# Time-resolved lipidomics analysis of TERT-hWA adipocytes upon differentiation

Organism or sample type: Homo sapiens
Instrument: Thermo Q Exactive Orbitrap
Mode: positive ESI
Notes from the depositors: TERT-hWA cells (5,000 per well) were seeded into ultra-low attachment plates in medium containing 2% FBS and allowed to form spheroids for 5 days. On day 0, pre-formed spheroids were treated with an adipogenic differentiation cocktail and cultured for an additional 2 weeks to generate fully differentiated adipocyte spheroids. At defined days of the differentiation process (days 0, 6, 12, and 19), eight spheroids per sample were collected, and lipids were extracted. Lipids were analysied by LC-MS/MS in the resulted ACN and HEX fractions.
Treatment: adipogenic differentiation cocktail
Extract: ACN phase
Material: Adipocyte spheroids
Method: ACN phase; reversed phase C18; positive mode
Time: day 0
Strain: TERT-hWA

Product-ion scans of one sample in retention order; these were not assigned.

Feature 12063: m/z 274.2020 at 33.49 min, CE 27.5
Mass | 57.0803 | 66.0608 | 73.0292 | 90.9773 | 95.0863 | 97.0077 | 164.9210 | 170.1837
Rel. Int. | 81 | 1000 | 138 | 373 | 92 | 358 | 199 | 87

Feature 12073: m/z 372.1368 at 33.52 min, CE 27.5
Mass | 51.9588 | 58.0843 | 65.9922 | 90.9005 | 90.9772 | 97.0070 | 98.9847 | 134.0498 | 153.0018 | 174.9925 | 220.1986 | 220.9210 | 327.0790
Rel. Int. | 86 | 76 | 1000 | 72 | 205 | 341 | 223 | 82 | 86 | 173 | 85 | 77 | 263

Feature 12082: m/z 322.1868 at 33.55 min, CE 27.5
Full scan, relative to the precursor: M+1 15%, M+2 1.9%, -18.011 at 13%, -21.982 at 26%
Mass | 97.0057 | 97.0087 | 122.8759 | 177.0778 | 180.8947 | 187.0966 | 252.1298
Rel. Int. | 806 | 858 | 356 | 368 | 511 | 1000 | 378

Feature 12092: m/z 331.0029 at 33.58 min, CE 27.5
Mass | 80.9485 | 83.0236 | 83.9837 | 97.0059 | 98.9847 | 116.0494 | 116.9952 | 133.9232 | 159.0423 | 176.9894 | 260.8860 | 264.7286 | 267.8085 | 284.8565 | 302.8682
Rel. Int. | 102 | 42 | 53 | 108 | 1000 | 56 | 53 | 45 | 156 | 117 | 48 | 49 | 50 | 56 | 264

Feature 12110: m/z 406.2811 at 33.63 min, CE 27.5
Mass | 71.0886 | 82.9910 | 94.1259 | 97.0070 | 142.9389 | 164.9206 | 166.9167 | 175.0250 | 219.1163 | 262.8884 | 308.1353 | 314.8304 | 326.8480 | 401.2747
Rel. Int. | 67 | 72 | 80 | 366 | 281 | 1000 | 132 | 77 | 91 | 303 | 94 | 86 | 84 | 84

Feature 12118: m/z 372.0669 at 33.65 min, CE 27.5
Mass | 97.0062 | 97.0089 | 98.9847 | 106.9416 | 174.9926 | 192.8605 | 202.0950 | 203.9996 | 207.8839 | 215.2098 | 224.1507 | 327.0792
Rel. Int. | 872 | 604 | 789 | 466 | 1000 | 489 | 420 | 440 | 408 | 471 | 414 | 772

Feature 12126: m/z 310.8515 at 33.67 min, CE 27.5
Mass | 90.9773 | 97.0086 | 141.8408 | 146.9521 | 164.9208 | 183.8388 | 219.9730 | 261.1545
Rel. Int. | 61 | 71 | 46 | 40 | 1000 | 44 | 39 | 46

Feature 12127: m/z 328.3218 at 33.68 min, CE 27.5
Mass | 73.0292 | 91.9701 | 97.0085 | 98.9847 | 159.0420 | 164.9212 | 174.9924 | 195.9898 | 242.2467 | 260.7625
Rel. Int. | 178 | 59 | 132 | 1000 | 247 | 125 | 191 | 66 | 69 | 71

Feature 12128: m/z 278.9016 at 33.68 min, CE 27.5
Mass | 57.0708 | 57.0720 | 80.9485 | 90.9771 | 97.0060 | 97.0088 | 149.0236 | 158.9128 | 164.9207 | 167.0343 | 191.0709 | 209.0812
Rel. Int. | 158 | 41 | 516 | 85 | 51 | 41 | 1000 | 52 | 728 | 37 | 134 | 129

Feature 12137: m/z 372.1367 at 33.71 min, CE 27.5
Mass | 90.9772 | 97.0064 | 98.9847 | 108.0130 | 133.0863 | 164.9213 | 174.9922 | 182.0588 | 207.0964 | 251.0008 | 274.8797 | 327.0788 | 330.2170 | 343.3662
Rel. Int. | 710 | 925 | 1000 | 256 | 305 | 590 | 839 | 278 | 290 | 477 | 281 | 459 | 325 | 324

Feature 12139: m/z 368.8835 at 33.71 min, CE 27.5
Mass | 65.9912 | 65.9932 | 90.9773 | 92.8603 | 97.0063 | 120.9013 | 164.9208 | 232.9084 | 268.9437 | 300.8354 | 306.2787 | 318.8458 | 319.2237 | 327.0783 | 334.0420 | 336.8571 | 341.8609 | 360.8924
Rel. Int. | 200 | 165 | 86 | 35 | 89 | 33 | 1000 | 713 | 35 | 195 | 40 | 546 | 33 | 183 | 31 | 60 | 83 | 411

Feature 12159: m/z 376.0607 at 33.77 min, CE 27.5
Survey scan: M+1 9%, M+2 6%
Mass | 52.0704 | 57.0272 | 68.8969 | 87.1142 | 97.0057 | 97.0088 | 164.9211 | 179.9215 | 224.0242 | 228.0796 | 238.0200 | 249.2307 | 267.8395 | 304.1325 | 329.8909
Rel. Int. | 391 | 374 | 381 | 369 | 1000 | 886 | 850 | 383 | 438 | 407 | 389 | 432 | 370 | 405 | 487

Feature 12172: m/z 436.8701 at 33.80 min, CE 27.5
Mass | 55.0057 | 90.9774 | 91.0936 | 97.0076 | 164.9208 | 220.9347 | 232.9082 | 287.1182 | 300.8348 | 300.8956 | 318.8460 | 323.0009 | 352.1412 | 356.7991 | 360.8924 | 368.8225 | 431.3063
Rel. Int. | 43 | 79 | 41 | 167 | 685 | 77 | 1000 | 52 | 166 | 148 | 311 | 51 | 53 | 140 | 180 | 805 | 52

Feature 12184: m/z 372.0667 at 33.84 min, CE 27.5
Mass | 56.9968 | 64.0149 | 82.0114 | 97.0079 | 98.9847 | 107.8960 | 144.9711 | 156.1450 | 164.9210 | 174.9928 | 181.0191 | 305.1407 | 327.0782
Rel. Int. | 332 | 353 | 298 | 970 | 690 | 306 | 310 | 328 | 366 | 592 | 326 | 304 | 1000

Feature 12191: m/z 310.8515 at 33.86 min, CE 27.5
Mass | 72.0516 | 75.9468 | 79.9264 | 90.9773 | 97.0068 | 164.9208 | 172.2200 | 236.2433
Rel. Int. | 34 | 33 | 32 | 48 | 112 | 1000 | 35 | 37

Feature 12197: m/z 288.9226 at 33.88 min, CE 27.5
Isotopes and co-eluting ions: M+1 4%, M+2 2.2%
Mass | 90.9773 | 97.0076 | 220.9349
Rel. Int. | 1000 | 33 | 165

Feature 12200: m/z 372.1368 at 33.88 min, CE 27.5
Mass | 55.0581 | 90.9773 | 97.0061 | 98.9848 | 105.8869 | 107.8663 | 152.9873 | 164.9206 | 174.9925 | 327.0777
Rel. Int. | 251 | 1000 | 480 | 786 | 243 | 218 | 242 | 474 | 533 | 525

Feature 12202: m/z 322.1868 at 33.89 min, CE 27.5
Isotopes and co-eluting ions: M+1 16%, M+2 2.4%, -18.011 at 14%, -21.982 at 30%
Mass | 66.0118 | 77.9593 | 97.0066 | 97.0094 | 102.9373 | 124.9026 | 157.0499 | 180.8949 | 187.0971 | 289.7155
Rel. Int. | 1000 | 75 | 285 | 100 | 86 | 89 | 139 | 195 | 276 | 85

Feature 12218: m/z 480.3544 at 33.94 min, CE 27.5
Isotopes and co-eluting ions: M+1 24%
Mass | 90.9773 | 97.0054 | 97.0080 | 101.8845 | 164.9210 | 196.0245
Rel. Int. | 896 | 396 | 1000 | 429 | 673 | 523

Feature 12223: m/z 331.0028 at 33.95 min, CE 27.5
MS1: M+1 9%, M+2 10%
Mass | 80.9485 | 97.0070 | 98.9847 | 127.9793 | 159.0421 | 164.9208 | 174.9928 | 176.9894 | 178.9417 | 202.0432 | 204.9123 | 209.9946 | 217.2302 | 302.8691 | 321.7950 | 326.4032 | 329.0593
Rel. Int. | 113 | 175 | 1000 | 53 | 244 | 112 | 60 | 160 | 51 | 71 | 58 | 58 | 59 | 74 | 54 | 49 | 59

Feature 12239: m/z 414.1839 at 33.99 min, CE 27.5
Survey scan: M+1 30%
Mass | 72.9022 | 80.9486 | 90.9773 | 96.0288 | 97.0051 | 97.0081 | 101.1342 | 149.9635 | 164.9209 | 210.9066 | 213.8477 | 219.8612 | 220.9349 | 278.9017 | 327.0780
Rel. Int. | 186 | 528 | 522 | 220 | 349 | 886 | 180 | 224 | 1000 | 230 | 180 | 216 | 406 | 239 | 392

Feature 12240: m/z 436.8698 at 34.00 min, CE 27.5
Mass | 77.1034 | 78.0645 | 90.9772 | 97.0083 | 126.9530 | 160.1967 | 164.9209 | 189.1212 | 217.2753 | 232.9082 | 300.8349 | 300.8957 | 303.7864 | 318.8452 | 339.0389 | 356.8012 | 360.8923 | 368.8227
Rel. Int. | 54 | 49 | 113 | 178 | 64 | 57 | 778 | 61 | 55 | 1000 | 208 | 234 | 68 | 344 | 71 | 122 | 192 | 708

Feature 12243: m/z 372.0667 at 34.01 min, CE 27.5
Mass | 65.9666 | 65.9685 | 74.9364 | 90.9772 | 97.0054 | 97.0088 | 98.9848 | 133.0862 | 159.0417 | 172.1631 | 174.9926 | 327.0785
Rel. Int. | 369 | 1000 | 118 | 143 | 256 | 348 | 322 | 151 | 181 | 117 | 268 | 231

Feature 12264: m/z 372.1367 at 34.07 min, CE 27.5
Mass | 90.9771 | 94.0870 | 97.0057 | 97.0084 | 98.9848 | 131.0778 | 164.9209 | 171.0179 | 174.9926 | 201.8516 | 251.0009 | 267.9815 | 306.9172 | 314.9717 | 327.0787 | 369.3097
Rel. Int. | 611 | 223 | 256 | 634 | 585 | 234 | 397 | 300 | 1000 | 276 | 305 | 273 | 259 | 252 | 816 | 282

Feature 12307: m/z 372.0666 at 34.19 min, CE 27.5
Mass | 60.0815 | 74.8982 | 76.9390 | 97.0083 | 98.9848 | 155.8045 | 174.9925 | 198.1354 | 236.9062 | 243.9853 | 251.0000 | 290.2208 | 308.8906 | 327.0786
Rel. Int. | 219 | 285 | 260 | 440 | 901 | 264 | 372 | 308 | 256 | 245 | 231 | 256 | 232 | 1000

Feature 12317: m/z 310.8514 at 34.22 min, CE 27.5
Mass | 75.8878 | 97.0072 | 106.9515 | 157.9140 | 163.1999 | 164.9208
Rel. Int. | 31 | 102 | 38 | 30 | 31 | 1000

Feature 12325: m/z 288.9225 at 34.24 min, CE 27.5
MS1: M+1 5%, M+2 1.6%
Mass | 90.9773 | 220.9347
Rel. Int. | 1000 | 200

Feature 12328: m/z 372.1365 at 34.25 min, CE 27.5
Mass | 90.9744 | 90.9773 | 97.0066 | 98.9848 | 164.9210 | 174.9923 | 202.8427 | 212.2641 | 222.0561 | 251.0009 | 251.2000 | 312.9272 | 327.0785 | 351.0475
Rel. Int. | 291 | 737 | 1000 | 937 | 520 | 508 | 306 | 317 | 303 | 658 | 316 | 309 | 753 | 345

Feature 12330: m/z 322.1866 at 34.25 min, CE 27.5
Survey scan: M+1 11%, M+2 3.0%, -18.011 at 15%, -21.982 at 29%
Mass | 57.0494 | 66.0117 | 81.0082 | 93.9686 | 96.0043 | 97.0069 | 103.8799 | 110.0123 | 114.0307 | 143.0704 | 163.9229 | 168.9956 | 180.8949 | 187.0968 | 250.2189 | 261.7050
Rel. Int. | 86 | 1000 | 92 | 100 | 90 | 402 | 90 | 103 | 95 | 108 | 107 | 98 | 221 | 315 | 115 | 92

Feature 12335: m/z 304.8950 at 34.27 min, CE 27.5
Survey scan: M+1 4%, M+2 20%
Mass | 90.9773 | 97.0077 | 106.9511 | 151.9097 | 164.9206
Rel. Int. | 1000 | 100 | 52 | 37 | 74

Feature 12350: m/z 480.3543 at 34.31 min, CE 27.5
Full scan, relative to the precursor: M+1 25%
Mass | 71.0940 | 97.0073 | 141.1159 | 164.9207 | 288.0667 | 343.2132
Rel. Int. | 304 | 1000 | 277 | 374 | 278 | 352

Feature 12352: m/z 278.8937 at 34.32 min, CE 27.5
Mass | 57.0708 | 80.9485 | 90.9772 | 97.0072 | 149.0236 | 164.9208 | 167.0342 | 191.0704 | 209.0811
Rel. Int. | 192 | 357 | 53 | 40 | 1000 | 216 | 33 | 127 | 124

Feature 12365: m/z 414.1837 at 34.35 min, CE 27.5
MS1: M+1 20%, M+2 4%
Mass | 72.8922 | 80.9486 | 90.9773 | 97.0079 | 108.8513 | 127.0951 | 164.9209 | 175.0703 | 176.8042 | 189.9370 | 220.9347 | 278.9018 | 286.9495 | 303.0564 | 327.0784 | 334.8173 | 347.2791
Rel. Int. | 202 | 442 | 701 | 686 | 285 | 246 | 557 | 206 | 221 | 209 | 611 | 480 | 229 | 219 | 1000 | 386 | 248

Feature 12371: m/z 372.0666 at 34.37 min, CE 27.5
Mass | 65.9662 | 65.9682 | 67.0640 | 90.9772 | 97.0087 | 98.9846 | 133.0860 | 174.9925 | 190.2292 | 215.8083 | 252.0649 | 263.2563
Rel. Int. | 385 | 1000 | 90 | 265 | 320 | 418 | 127 | 353 | 104 | 114 | 110 | 117

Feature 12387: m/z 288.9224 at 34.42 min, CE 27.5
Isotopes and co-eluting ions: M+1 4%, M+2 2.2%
Mass | 90.9773 | 220.9348
Rel. Int. | 1000 | 166

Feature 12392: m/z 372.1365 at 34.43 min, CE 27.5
Mass | 57.9968 | 64.0014 | 90.9773 | 97.0058 | 97.0085 | 98.9847 | 110.8820 | 125.0197 | 142.9388 | 174.9926 | 177.1514 | 209.1536 | 283.7707 | 292.8648 | 309.1431 | 327.0781 | 339.9000 | 349.1185
Rel. Int. | 225 | 236 | 696 | 289 | 533 | 1000 | 220 | 238 | 310 | 598 | 239 | 250 | 266 | 276 | 261 | 622 | 269 | 271

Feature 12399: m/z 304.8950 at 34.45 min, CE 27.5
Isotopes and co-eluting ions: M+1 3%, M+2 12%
Mass | 90.9773 | 97.0061 | 164.9208 | 196.2374
Rel. Int. | 1000 | 77 | 46 | 39

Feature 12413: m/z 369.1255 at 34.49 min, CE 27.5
Mass | 90.9773 | 164.9209 | 232.9083 | 300.8352 | 306.2796 | 318.8460 | 327.0786 | 341.8625 | 360.8925
Rel. Int. | 43 | 1000 | 562 | 141 | 47 | 272 | 749 | 60 | 243

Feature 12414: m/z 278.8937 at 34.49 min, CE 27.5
Mass | 57.0708 | 80.9486 | 90.9773 | 149.0237 | 164.9209 | 167.0343 | 191.0705 | 209.0812
Rel. Int. | 163 | 380 | 37 | 1000 | 177 | 39 | 103 | 157

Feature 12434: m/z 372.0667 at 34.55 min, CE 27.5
Mass | 90.9772 | 95.8670 | 97.0078 | 98.9848 | 174.9926 | 225.9105 | 279.8339 | 327.0787
Rel. Int. | 441 | 284 | 1000 | 1000 | 862 | 399 | 348 | 900

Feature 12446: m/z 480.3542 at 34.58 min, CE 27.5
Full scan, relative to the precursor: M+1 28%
Mass | 66.0454 | 66.0470 | 97.0067 | 97.0094 | 164.9202 | 168.1470 | 205.8537 | 215.7703 | 358.7610 | 402.3413 | 420.2850
Rel. Int. | 134 | 1000 | 319 | 89 | 112 | 91 | 77 | 82 | 86 | 83 | 93

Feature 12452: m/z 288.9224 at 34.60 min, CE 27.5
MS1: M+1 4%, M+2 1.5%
Mass | 90.9773 | 220.9348
Rel. Int. | 1000 | 172

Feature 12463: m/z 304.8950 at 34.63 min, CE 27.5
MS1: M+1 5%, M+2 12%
Mass | 65.9416 | 90.9773 | 97.0082 | 164.9207
Rel. Int. | 331 | 1000 | 101 | 50

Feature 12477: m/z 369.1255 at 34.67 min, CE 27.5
Mass | 90.9772 | 97.0063 | 97.0092 | 164.9208 | 232.9082 | 300.8357 | 318.8456 | 327.0784 | 341.8622 | 360.8930 | 369.1255
Rel. Int. | 32 | 52 | 33 | 1000 | 533 | 114 | 287 | 829 | 37 | 219 | 74

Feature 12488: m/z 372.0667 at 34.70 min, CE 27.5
Mass | 71.9773 | 90.9772 | 97.0072 | 98.9847 | 154.9888 | 174.9923 | 185.0382 | 251.0016 | 274.7679 | 327.0780
Rel. Int. | 250 | 435 | 1000 | 485 | 274 | 357 | 304 | 359 | 302 | 892

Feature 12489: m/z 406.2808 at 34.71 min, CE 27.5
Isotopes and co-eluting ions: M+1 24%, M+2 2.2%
Mass | 51.0339 | 82.9455 | 97.0065 | 97.0095 | 120.0970 | 129.0186 | 164.9209 | 166.9165 | 185.0813 | 338.1438 | 344.0220 | 397.0972
Rel. Int. | 82 | 153 | 298 | 132 | 90 | 159 | 1000 | 162 | 382 | 96 | 97 | 108

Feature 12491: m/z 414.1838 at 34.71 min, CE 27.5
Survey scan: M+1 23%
Mass | 54.9525 | 56.9295 | 80.9486 | 90.9773 | 97.0081 | 155.0258 | 158.0816 | 164.9210 | 185.8671 | 220.9350 | 327.0788 | 349.3129 | 367.0727 | 369.1255
Rel. Int. | 343 | 285 | 582 | 1000 | 563 | 338 | 380 | 965 | 369 | 526 | 993 | 316 | 377 | 480

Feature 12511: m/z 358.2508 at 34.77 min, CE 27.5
Mass | 56.9448 | 59.0786 | 90.9773 | 91.0548 | 91.9640 | 97.0071 | 149.0237 | 164.9209 | 209.0809 | 209.7831 | 215.0841 | 218.1188 | 222.8799 | 232.9079 | 245.8701 | 307.8210
Rel. Int. | 69 | 71 | 154 | 853 | 82 | 246 | 334 | 1000 | 144 | 81 | 160 | 83 | 527 | 229 | 86 | 81

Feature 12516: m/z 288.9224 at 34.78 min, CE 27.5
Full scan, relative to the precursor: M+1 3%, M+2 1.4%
Mass | 90.9773 | 220.9348
Rel. Int. | 1000 | 215

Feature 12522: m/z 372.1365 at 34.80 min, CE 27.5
Mass | 66.0520 | 66.0539 | 82.0900 | 90.9773 | 95.8787 | 97.0056 | 97.0084 | 98.9848 | 113.9818 | 164.9209 | 166.1188 | 174.9924 | 246.1559 | 294.9803 | 295.8938 | 308.3122 | 327.0781
Rel. Int. | 239 | 1000 | 89 | 555 | 95 | 194 | 323 | 316 | 108 | 145 | 109 | 282 | 118 | 119 | 106 | 115 | 205

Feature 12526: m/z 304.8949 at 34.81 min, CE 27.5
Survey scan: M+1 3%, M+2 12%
Mass | 90.9773 | 97.0069 | 164.9209 | 303.1104
Rel. Int. | 1000 | 94 | 72 | 30

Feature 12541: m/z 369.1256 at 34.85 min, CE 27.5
Mass | 90.9775 | 97.0062 | 164.9208 | 232.9083 | 300.8350 | 318.8457 | 327.0786 | 336.8560 | 341.8618 | 360.8925 | 369.1248
Rel. Int. | 34 | 48 | 1000 | 622 | 131 | 194 | 807 | 35 | 52 | 217 | 34

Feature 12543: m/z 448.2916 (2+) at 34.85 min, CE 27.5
Mass | 63.0068 | 65.8241 | 65.8260 | 90.9773 | 97.0059 | 108.3924 | 151.5926 | 158.9646 | 164.9209 | 185.0811 | 229.3625 | 294.8791 | 306.8523 | 322.5323 | 384.4377 | 476.9643 | 670.1921 | 678.7806
Rel. Int. | 48 | 557 | 104 | 104 | 135 | 44 | 52 | 106 | 412 | 59 | 45 | 92 | 1000 | 50 | 54 | 48 | 58 | 51

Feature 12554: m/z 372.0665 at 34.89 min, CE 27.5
Mass | 73.9718 | 97.0075 | 98.9848 | 106.9756 | 155.0837 | 164.9208 | 174.9926 | 246.1517 | 251.0006 | 327.0792
Rel. Int. | 174 | 1000 | 496 | 207 | 200 | 283 | 392 | 212 | 260 | 414

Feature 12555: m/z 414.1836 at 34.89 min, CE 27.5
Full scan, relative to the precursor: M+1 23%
Mass | 80.9485 | 90.9773 | 97.0063 | 97.0090 | 114.0983 | 163.8743 | 164.9208 | 220.9349 | 278.9015 | 288.9227 | 327.0784 | 334.8188 | 386.1718 | 411.2125
Rel. Int. | 1000 | 874 | 649 | 376 | 241 | 303 | 885 | 751 | 372 | 335 | 943 | 381 | 269 | 290

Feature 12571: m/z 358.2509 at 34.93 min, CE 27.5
Mass | 69.0054 | 90.9773 | 91.0548 | 95.0674 | 97.0064 | 149.0237 | 164.9209 | 215.0834 | 217.1548 | 222.8796 | 232.9086 | 295.2288
Rel. Int. | 64 | 158 | 799 | 68 | 209 | 371 | 1000 | 197 | 87 | 533 | 172 | 82

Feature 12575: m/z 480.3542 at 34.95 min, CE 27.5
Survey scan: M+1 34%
Mass | 53.9409 | 61.0472 | 97.0058 | 97.0090 | 164.9205 | 204.1259 | 253.9026 | 260.1303 | 272.9415 | 392.2599 | 409.4073
Rel. Int. | 361 | 451 | 1000 | 838 | 625 | 474 | 414 | 430 | 448 | 408 | 459

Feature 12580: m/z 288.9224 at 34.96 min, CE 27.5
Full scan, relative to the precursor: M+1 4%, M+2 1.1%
Mass | 90.9773 | 97.0070 | 220.9349
Rel. Int. | 1000 | 32 | 172

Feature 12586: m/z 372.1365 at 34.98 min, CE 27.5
Mass | 57.0001 | 86.0767 | 90.9773 | 97.0081 | 98.9847 | 158.8706 | 174.9926 | 251.0021 | 266.1252 | 294.7864 | 327.0779 | 356.2439
Rel. Int. | 261 | 306 | 867 | 806 | 1000 | 305 | 714 | 367 | 311 | 280 | 738 | 354

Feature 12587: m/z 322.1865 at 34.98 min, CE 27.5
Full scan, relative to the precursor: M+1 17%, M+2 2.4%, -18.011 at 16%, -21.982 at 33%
Mass | 54.9898 | 97.0083 | 116.0019 | 130.8362 | 155.0707 | 157.0499 | 180.8950 | 187.0968 | 196.8320
Rel. Int. | 305 | 585 | 313 | 311 | 367 | 773 | 664 | 1000 | 325

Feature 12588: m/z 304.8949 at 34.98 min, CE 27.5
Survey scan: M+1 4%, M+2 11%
Mass | 90.9773 | 97.0073 | 164.9210
Rel. Int. | 1000 | 128 | 33
